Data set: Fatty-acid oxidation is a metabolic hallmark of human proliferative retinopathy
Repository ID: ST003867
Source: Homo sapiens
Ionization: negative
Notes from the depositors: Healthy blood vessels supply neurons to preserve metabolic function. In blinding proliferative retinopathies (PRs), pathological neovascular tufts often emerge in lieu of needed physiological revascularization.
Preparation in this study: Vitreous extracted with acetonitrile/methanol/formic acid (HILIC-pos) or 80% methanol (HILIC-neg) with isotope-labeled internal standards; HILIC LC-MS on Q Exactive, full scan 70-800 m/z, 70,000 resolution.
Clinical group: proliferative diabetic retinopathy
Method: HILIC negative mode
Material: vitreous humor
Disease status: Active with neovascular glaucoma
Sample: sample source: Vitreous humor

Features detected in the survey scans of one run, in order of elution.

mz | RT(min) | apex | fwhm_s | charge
246.995 | 5.04 | 2.2e5 | 12 | -
103.040 | 5.04 | 1.8e5 | 6 | -
463.307 | 5.04 | 1.7e5 | 4 | -
141.003 | 5.04 | 1.5e5 | 5 | -
141.029 | 5.04 | 1.8e5 | 7 | -
116.037 | 5.04 | 1.6e5 | 6 | -
141.028 | 5.04 | 1.6e5 | 8 | -
167.395 | 5.04 | 1.4e5 | 6 | -
129.019 | 5.05 | 5.4e5 | 3 | -
192.070 | 5.05 | 3.1e5 | 14 | -
195.058 | 5.05 | 1.3e5 | 3 | -
76.970 | 5.05 | 1.1e6 | 10 | -
328.985 | 5.05 | 1.3e5 | 7 | -
129.056 | 5.06 | 7.6e5 | 35 | -
432.265 | 5.06 | 1.3e5 | 4 | -
253.075 | 5.06 | 4.7e5 | 13 | -
205.054 | 5.06 | 2.8e5 | 18 | -
416.270 | 5.06 | 2.6e5 | 20 | -
193.036 | 5.06 | 2.0e5 | 5 | -
194.979 | 5.06 | 1.7e5 | 5 | -
581.371 | 5.06 | 1.4e5 | 6 | -
285.047 | 5.07 | 1.4e6 | 73 | -
187.973 | 5.07 | 7.9e5 | 24 | 1
539.323 | 5.07 | 2.6e5 | 9 | -
267.036 | 5.07 | 2.3e5 | 11 | -
334.144 | 5.07 | 1.3e5 | 5 | -
175.051 | 5.08 | 3.7e5 | 14 | -
212.066 | 5.08 | 2.9e5 | 3 | -
76.970 | 5.09 | 1.1e6 | 2 | -
157.033 | 5.09 | 2.1e5 | 8 | -
123.012 | 5.09 | 1.5e5 | 9 | -
115.040 | 5.09 | 5.2e5 | 18 | -
299.006 | 5.09 | 2.6e5 | 26 | -
383.120 | 5.09 | 1.5e5 | 7 | -
254.020 | 5.09 | 1.5e5 | 3 | -
188.978 | 5.09 | 1.3e5 | 2 | -
137.036 | 5.09 | 1.2e5 | 1 | -
108.996 | 5.10 | 1.5e6 | 2 | -
129.019 | 5.10 | 5.0e5 | 2 | -
351.094 | 5.10 | 2.9e5 | 11 | -
90.028 | 5.10 | 2.0e5 | 37 | -
174.041 | 5.10 | 3.3e5 | 13 | -
175.019 | 5.10 | 2.5e5 | 4 | -
130.087 | 5.10 | 2.1e5 | 20 | -
98.972 | 5.11 | 1.3e6 | 3 | -
85.029 | 5.11 | 1.5e5 | 3 | -
86.000 | 5.11 | 1.3e5 | 4 | -
113.023 | 5.12 | 1.2e6 | 1 | -
246.981 | 5.12 | 3.1e5 | 26 | -
90.986 | 5.12 | 2.1e5 | 12 | -
141.012 | 5.12 | 6.1e5 | 13 | -
135.030 | 5.13 | 9.7e5 | 7 | -
175.035 | 5.13 | 2.5e5 | 11 | -
116.072 | 5.14 | 2.7e5 | 38 | -
95.980 | 5.14 | 2.2e5 | 11 | -
108.996 | 5.14 | 1.5e6 | 1 | -
71.014 | 5.14 | 2.8e5 | 3 | -
76.970 | 5.14 | 1.2e6 | 3 | -
195.050 | 5.14 | 8.9e5 | 18 | 1
129.019 | 5.14 | 5.0e5 | 2 | -
154.999 | 5.14 | 2.5e5 | 22 | -
145.098 | 5.14 | 1.6e5 | 4 | -
235.064 | 5.14 | 1.2e5 | 3 | -
299.081 | 5.15 | 4.6e5 | 36 | -
227.076 | 5.15 | 1.3e5 | 13 | -
108.996 | 5.15 | 1.3e6 | 2 | -
85.029 | 5.15 | 1.4e5 | 2 | -
488.287 | 5.15 | 1.3e5 | 4 | -
71.014 | 5.16 | 3.3e5 | 4 | -
108.996 | 5.17 | 1.4e6 | 2 | -
76.970 | 5.17 | 1.1e6 | 2 | -
142.999 | 5.17 | 7.6e5 | 36 | -
129.019 | 5.17 | 5.3e5 | 2 | -
212.066 | 5.17 | 3.5e5 | 3 | -
122.022 | 5.17 | 2.5e5 | 39 | -
189.969 | 5.17 | 2.0e5 | 10 | -
119.017 | 5.18 | 7.3e5 | 2 | -
234.975 | 5.18 | 1.2e5 | 5 | -
174.013 | 5.19 | 7.0e5 | 57 | -
105.019 | 5.19 | 6.9e5 | 8 | -
255.016 | 5.19 | 5.3e5 | 15 | -
78.966 | 5.19 | 5.3e5 | 13 | -
287.043 | 5.19 | 5.2e5 | 17 | -
156.943 | 5.19 | 4.9e5 | 15 | -
110.992 | 5.19 | 3.9e5 | 15 | -
159.114 | 5.19 | 3.2e5 | 16 | -
249.976 | 5.19 | 1.3e5 | 2 | -
212.085 | 5.19 | 3.4e5 | 7 | -
213.074 | 5.19 | 2.4e5 | 4 | -
76.970 | 5.20 | 1.1e6 | 4 | -
100.497 | 5.20 | 1.9e5 | 36 | -
212.090 | 5.20 | 1.3e5 | 3 | -
129.019 | 5.20 | 4.7e5 | 1 | -
158.993 | 5.20 | 1.2e5 | 6 | -
198.990 | 5.21 | 2.1e5 | 10 | -
175.953 | 5.21 | 6.4e5 | 15 | -
85.029 | 5.21 | 1.3e5 | 3 | -
156.997 | 5.21 | 1.0e6 | 17 | -
247.041 | 5.21 | 5.0e5 | 47 | -
129.019 | 5.21 | 4.6e5 | 5 | -
190.965 | 5.21 | 3.5e5 | 9 | -
177.949 | 5.21 | 2.9e5 | 8 | -
90.986 | 5.21 | 2.1e5 | 6 | -
214.079 | 5.21 | 1.9e5 | 6 | -
97.976 | 5.22 | 3.4e5 | 9 | -
178.945 | 5.22 | 2.9e5 | 7 | -
100.969 | 5.22 | 1.4e5 | 6 | -
146.046 | 5.22 | 1.3e5 | 2 | -
165.040 | 5.23 | 2.0e5 | 23 | -
168.019 | 5.24 | 3.7e5 | 6 | -
132.996 | 5.24 | 2.3e5 | 158 | -
99.971 | 5.24 | 2.3e5 | 9 | -
155.947 | 5.25 | 3.7e5 | 25 | -
124.015 | 5.25 | 1.9e5 | 6 | -
335.050 | 5.25 | 1.3e5 | 4 | -
100.934 | 5.25 | 2.8e5 | 55 | -
197.032 | 5.25 | 2.4e5 | 6 | -
175.036 | 5.25 | 1.8e5 | 5 | -
249.024 | 5.25 | 1.7e5 | 4 | -
189.003 | 5.26 | 1.7e5 | 5 | -
271.006 | 5.26 | 1.2e5 | 2 | -
108.996 | 5.26 | 1.4e6 | 6 | -
141.012 | 5.26 | 4.5e5 | 3 | -
212.067 | 5.26 | 3.6e5 | 1 | -
212.085 | 5.26 | 3.4e5 | 5 | -
109.996 | 5.26 | 1.4e5 | 2 | -
246.940 | 5.27 | 3.5e5 | 19 | -
141.011 | 5.28 | 6.0e5 | 7 | -
204.971 | 5.28 | 1.8e5 | 29 | -
175.036 | 5.28 | 1.9e5 | 4 | -
167.025 | 5.29 | 2.9e5 | 1 | -
76.970 | 5.30 | 1.2e6 | 2 | -
105.019 | 5.30 | 8.7e5 | 5 | -
135.030 | 5.31 | 1.0e6 | 11 | -
191.020 | 5.31 | 4.0e5 | 43 | -
90.986 | 5.31 | 2.3e5 | 9 | -
283.264 | 5.31 | 1.9e5 | 34 | -
249.038 | 5.31 | 2.0e5 | 31 | -
115.004 | 5.32 | 7.1e5 | 6 | -
129.019 | 5.32 | 4.7e5 | 3 | -
141.012 | 5.32 | 4.7e5 | 4 | -
71.014 | 5.34 | 2.7e5 | 3 | -
75.009 | 5.34 | 1.2e5 | 7 | -
108.996 | 5.35 | 1.5e6 | 5 | -
119.017 | 5.35 | 6.7e5 | 12 | -
212.085 | 5.35 | 3.2e5 | 13 | -
212.067 | 5.35 | 3.2e5 | 5 | -
71.014 | 5.36 | 2.3e5 | 2 | -
141.011 | 5.36 | 4.6e5 | 8 | -
113.022 | 5.38 | 1.1e6 | 5 | 1
98.972 | 5.38 | 1.1e6 | 2 | -
129.019 | 5.38 | 3.9e5 | 2 | -
274.060 | 5.38 | 1.9e5 | 54 | -
119.035 | 5.38 | 1.7e5 | 39 | -
176.984 | 5.38 | 7.1e5 | 85 | -
135.030 | 5.38 | 1.1e6 | 12 | -
163.025 | 5.38 | 2.7e5 | 50 | -
76.970 | 5.39 | 1.3e6 | 4 | -
105.019 | 5.39 | 9.9e5 | 2 | -
514.303 | 5.39 | 4.4e5 | 164 | -
108.996 | 5.39 | 1.4e6 | 4 | -
71.014 | 5.39 | 2.0e5 | 1 | -
115.004 | 5.42 | 5.2e5 | 6 | -
105.019 | 5.42 | 1.1e6 | 3 | -
129.019 | 5.42 | 3.8e5 | 2 | -
71.014 | 5.42 | 2.5e5 | 9 | -
103.004 | 5.43 | 1.8e5 | 70 | -
175.035 | 5.45 | 1.9e5 | 13 | -
76.970 | 5.45 | 1.3e6 | 3 | -
141.012 | 5.46 | 4.4e5 | 12 | -
110.992 | 5.47 | 1.4e5 | 4 | -
76.970 | 5.47 | 1.3e6 | 2 | -
105.019 | 5.47 | 1.2e6 | 3 | -
113.022 | 5.47 | 1.0e6 | 7 | -
212.085 | 5.47 | 3.3e5 | 13 | -
175.051 | 5.47 | 2.3e5 | 19 | -
90.986 | 5.47 | 2.1e5 | 17 | -
119.017 | 5.48 | 5.9e5 | 2 | -
129.019 | 5.48 | 3.6e5 | 4 | -
487.284 | 5.48 | 1.2e5 | 3 | -
212.067 | 5.49 | 3.0e5 | 3 | -
105.019 | 5.49 | 1.0e6 | 2 | -
202.054 | 5.50 | 1.4e5 | 44 | -
212.089 | 5.50 | 1.3e5 | 3 | -
540.319 | 5.50 | 1.3e5 | 9 | -
108.996 | 5.51 | 1.5e6 | 11 | -
76.970 | 5.51 | 1.3e6 | 3 | -
135.030 | 5.52 | 8.8e5 | 2 | -
213.074 | 5.52 | 2.0e5 | 3 | -
212.084 | 5.54 | 3.2e5 | 15 | -
476.339 | 5.54 | 1.6e5 | 149 | -
260.974 | 5.55 | 1.5e5 | 33 | -
212.067 | 5.56 | 2.8e5 | 4 | -
141.011 | 5.57 | 4.0e5 | 5 | -
71.014 | 5.57 | 2.0e5 | 4 | -
212.089 | 5.57 | 1.3e5 | 6 | -
105.019 | 5.58 | 1.2e6 | 3 | -
88.012 | 5.58 | 1.9e5 | 48 | -
175.037 | 5.58 | 1.7e5 | 8 | -
76.970 | 5.59 | 1.3e6 | 3 | -
129.019 | 5.59 | 3.1e5 | 3 | -
135.030 | 5.60 | 9.2e5 | 4 | -
173.046 | 5.60 | 1.3e5 | 18 | -
115.004 | 5.60 | 3.4e5 | 3 | -
263.107 | 5.62 | 1.2e5 | 3 | -
105.019 | 5.62 | 1.3e6 | 7 | -
129.019 | 5.63 | 2.9e5 | 1 | -
274.104 | 5.63 | 2.7e5 | 6 | 1
76.970 | 5.64 | 1.3e6 | 1 | -
141.011 | 5.65 | 4.1e5 | 4 | 1
175.035 | 5.65 | 2.0e5 | 6 | -
212.089 | 5.65 | 1.4e5 | 12 | -
115.004 | 5.66 | 3.5e5 | 1 | -
129.019 | 5.66 | 3.0e5 | 1 | -
113.022 | 5.67 | 8.7e5 | 4 | 1
119.017 | 5.67 | 5.3e5 | 5 | -
115.004 | 5.67 | 3.0e5 | 2 | -
71.014 | 5.67 | 1.9e5 | 4 | -
515.303 | 5.67 | 1.3e5 | 19 | -
212.065 | 5.67 | 3.5e5 | 46 | -
141.011 | 5.68 | 4.0e5 | 4 | -
142.999 | 5.70 | 5.2e5 | 71 | 1
175.051 | 5.70 | 2.1e5 | 46 | -
172.965 | 5.70 | 1.3e5 | 8 | -
119.017 | 5.70 | 5.3e5 | 4 | -
254.961 | 5.70 | 5.0e5 | 171 | -
212.086 | 5.70 | 3.5e5 | 17 | -
105.019 | 5.71 | 1.3e6 | 5 | -
115.004 | 5.71 | 2.9e5 | 6 | -
99.006 | 5.72 | 1.6e6 | 4 | -
96.976 | 5.72 | 1.5e6 | 2 | -
175.035 | 5.73 | 1.8e5 | 5 | -
76.970 | 5.74 | 1.4e6 | 2 | -
172.966 | 5.75 | 1.3e5 | 7 | -
175.035 | 5.77 | 2.0e5 | 5 | -
141.012 | 5.77 | 3.4e5 | 9 | -
99.006 | 5.78 | 1.6e6 | 4 | -
212.067 | 5.78 | 3.3e5 | 17 | -
156.997 | 5.78 | 2.2e5 | 6 | -
96.976 | 5.79 | 1.3e6 | 9 | -
115.004 | 5.82 | 2.5e5 | 8 | -
108.996 | 5.82 | 1.3e6 | 3 | -
212.061 | 5.83 | 1.3e5 | 6 | -
76.970 | 5.84 | 1.3e6 | 6 | -
116.072 | 5.84 | 2.2e5 | 28 | -
157.994 | 5.84 | 1.5e5 | 44 | -
172.965 | 5.84 | 1.2e5 | 7 | -
113.022 | 5.85 | 7.5e5 | 3 | -
71.014 | 5.85 | 1.8e5 | 3 | -
108.996 | 5.85 | 1.2e6 | 2 | -
141.012 | 5.85 | 3.4e5 | 9 | -
175.035 | 5.85 | 1.8e5 | 5 | -
135.030 | 5.87 | 8.0e5 | 4 | -
99.006 | 5.88 | 1.5e6 | 5 | 1
130.087 | 5.88 | 1.7e5 | 14 | -
141.012 | 5.88 | 2.9e5 | 7 | -
113.022 | 5.88 | 7.5e5 | 3 | -
158.989 | 5.88 | 2.3e5 | 70 | -
172.966 | 5.88 | 1.3e5 | 8 | -
71.014 | 5.89 | 1.4e5 | 3 | -
127.001 | 5.92 | 8.2e5 | 2 | -
141.011 | 5.92 | 3.2e5 | 4 | -
175.035 | 5.92 | 1.9e5 | 5 | -
71.014 | 5.92 | 1.7e5 | 4 | -
172.950 | 5.92 | 1.2e5 | 7 | -
135.030 | 5.93 | 8.2e5 | 4 | -
492.286 | 5.93 | 1.3e5 | 42 | -
155.002 | 5.94 | 1.6e6 | 71 | -
96.976 | 5.94 | 9.8e5 | 1 | -
212.086 | 5.95 | 3.5e5 | 33 | -
212.067 | 5.95 | 2.8e5 | 5 | -
212.061 | 5.95 | 1.4e5 | 5 | -
135.030 | 5.96 | 8.1e5 | 3 | -
129.019 | 5.96 | 2.6e5 | 17 | -
115.004 | 5.97 | 2.2e5 | 2 | -
214.079 | 5.97 | 1.6e5 | 89 | -
450.276 | 5.97 | 1.3e5 | 80 | -
115.004 | 5.98 | 2.1e5 | 2 | -
175.037 | 5.98 | 1.8e5 | 2 | -
141.012 | 5.99 | 3.1e5 | 7 | -
175.036 | 5.99 | 1.9e5 | 5 | -
172.950 | 5.99 | 1.3e5 | 2 | -
212.089 | 6.00 | 1.5e5 | 3 | -
334.144 | 6.00 | 1.2e5 | 79 | -
76.970 | 6.01 | 1.3e6 | 5 | -
127.001 | 6.01 | 7.8e5 | 2 | -
519.333 | 6.01 | 1.5e5 | 9 | -
451.307 | 6.01 | 1.3e5 | 114 | -
175.036 | 6.02 | 1.7e5 | 4 | -
96.976 | 6.02 | 1.0e6 | 10 | -
135.030 | 6.02 | 7.8e5 | 2 | -
141.012 | 6.02 | 2.5e5 | 9 | -
115.004 | 6.02 | 2.1e5 | 5 | -
71.014 | 6.03 | 1.7e5 | 2 | -
270.935 | 6.03 | 1.4e5 | 76 | -
172.964 | 6.03 | 1.3e5 | 9 | -
108.996 | 6.04 | 1.3e6 | 23 | -
494.320 | 6.04 | 1.3e5 | 28 | -
119.017 | 6.04 | 5.1e5 | 16 | -
130.087 | 6.05 | 1.6e5 | 6 | -
127.001 | 6.05 | 8.4e5 | 3 | -
71.014 | 6.06 | 1.4e5 | 3 | -
105.019 | 6.07 | 1.6e6 | 8 | -
130.087 | 6.07 | 1.8e5 | 93 | -
135.030 | 6.07 | 7.4e5 | 3 | -
175.035 | 6.09 | 1.7e5 | 6 | -
96.977 | 6.11 | 8.6e5 | 1 | -
212.065 | 6.12 | 3.0e5 | 12 | -
105.019 | 6.12 | 1.5e6 | 7 | -
127.001 | 6.12 | 7.0e5 | 2 | -
71.014 | 6.12 | 1.3e5 | 3 | -
127.001 | 6.13 | 7.4e5 | 7 | -
115.004 | 6.13 | 2.0e5 | 5 | -
142.020 | 6.14 | 1.6e6 | 9 | -
141.011 | 6.15 | 2.6e5 | 7 | -
175.036 | 6.15 | 1.7e5 | 8 | -
212.089 | 6.16 | 1.2e5 | 4 | -
76.970 | 6.17 | 1.4e6 | 10 | -
239.017 | 6.17 | 1.0e6 | 5 | 1
120.013 | 6.17 | 2.4e5 | 5 | -
71.014 | 6.18 | 1.5e5 | 4 | -
129.019 | 6.18 | 2.2e5 | 3 | -
105.019 | 6.19 | 1.5e6 | 1 | -
115.004 | 6.19 | 1.8e5 | 2 | -
87.009 | 6.20 | 1.5e6 | 5 | -
172.950 | 6.20 | 1.3e5 | 3 | -
105.019 | 6.21 | 1.4e6 | 2 | -
115.004 | 6.21 | 2.0e5 | 2 | -
141.012 | 6.22 | 2.5e5 | 4 | -
175.036 | 6.22 | 2.0e5 | 20 | -
129.019 | 6.22 | 2.0e5 | 1 | -
105.019 | 6.23 | 1.3e6 | 1 | -
242.176 | 6.23 | 1.3e5 | 54 | -
105.019 | 6.24 | 1.5e6 | 5 | -
175.025 | 6.24 | 1.4e6 | 8 | -
127.001 | 6.24 | 7.0e5 | 2 | -
141.012 | 6.24 | 2.8e5 | 5 | -
116.072 | 6.24 | 2.2e5 | 49 | -
175.037 | 6.24 | 2.1e5 | 6 | -
71.014 | 6.24 | 1.3e5 | 4 | -
135.030 | 6.26 | 6.8e5 | 2 | -
142.020 | 6.27 | 1.3e6 | 2 | -
127.001 | 6.27 | 6.5e5 | 3 | -
76.970 | 6.28 | 1.4e6 | 3 | -
156.997 | 6.29 | 1.4e5 | 5 | -
87.009 | 6.30 | 1.2e6 | 2 | -
116.929 | 6.30 | 4.1e5 | 40 | -
172.964 | 6.30 | 1.5e5 | 7 | -
212.066 | 6.30 | 3.5e5 | 16 | -
172.950 | 6.30 | 1.5e5 | 5 | -
142.020 | 6.31 | 1.4e6 | 3 | -
135.030 | 6.31 | 6.8e5 | 5 | -
108.996 | 6.32 | 1.2e6 | 2 | -
141.011 | 6.32 | 2.4e5 | 6 | -
71.014 | 6.32 | 1.6e5 | 1 | -
127.001 | 6.33 | 5.8e5 | 3 | -
172.965 | 6.33 | 1.6e5 | 23 | -
493.318 | 6.33 | 5.0e5 | 150 | -
76.970 | 6.35 | 1.4e6 | 3 | -
71.014 | 6.35 | 1.4e5 | 2 | -
119.017 | 6.36 | 4.6e5 | 7 | -
175.025 | 6.37 | 1.2e6 | 8 | -
141.012 | 6.37 | 2.3e5 | 8 | -
115.004 | 6.37 | 2.1e5 | 4 | -
71.014 | 6.37 | 1.5e5 | 2 | -
172.952 | 6.37 | 1.3e5 | 3 | -
108.996 | 6.38 | 1.1e6 | 8 | -
135.030 | 6.39 | 6.9e5 | 2 | 1
116.929 | 6.39 | 4.8e5 | 26 | -
76.970 | 6.41 | 1.4e6 | 2 | -
142.020 | 6.41 | 1.3e6 | 9 | -
155.947 | 6.41 | 4.0e5 | 63 | -
467.302 | 6.42 | 2.0e5 | 123 | 1
212.086 | 6.44 | 3.2e5 | 17 | -
175.050 | 6.44 | 1.8e5 | 23 | -
476.291 | 6.44 | 1.4e5 | 14 | -
172.950 | 6.45 | 1.4e5 | 9 | -
71.014 | 6.45 | 1.4e5 | 2 | -
212.065 | 6.45 | 3.4e5 | 17 | -
87.009 | 6.46 | 7.8e5 | 3 | -
115.004 | 6.46 | 2.2e5 | 2 | -
141.012 | 6.46 | 2.1e5 | 6 | -
175.036 | 6.46 | 1.9e5 | 11 | -
463.307 | 6.46 | 1.5e5 | 91 | -
99.006 | 6.48 | 1.0e6 | 3 | 1
135.030 | 6.48 | 6.4e5 | 2 | 1
129.019 | 6.48 | 2.5e5 | 21 | -
135.030 | 6.50 | 6.6e5 | 3 | -
172.951 | 6.50 | 1.5e5 | 3 | -
433.297 | 6.51 | 1.2e6 | 172 | -
175.025 | 6.51 | 1.0e6 | 5 | -
115.004 | 6.52 | 2.2e5 | 3 | -
141.012 | 6.52 | 2.0e5 | 13 | -
108.996 | 6.52 | 1.0e6 | 1 | -
142.020 | 6.53 | 1.2e6 | 4 | -
71.014 | 6.53 | 1.8e5 | 3 | -
108.996 | 6.54 | 1.2e6 | 7 | -
296.038 | 6.55 | 1.4e5 | 5 | -
135.030 | 6.55 | 6.1e5 | 2 | -
365.223 | 6.55 | 2.5e5 | 151 | -
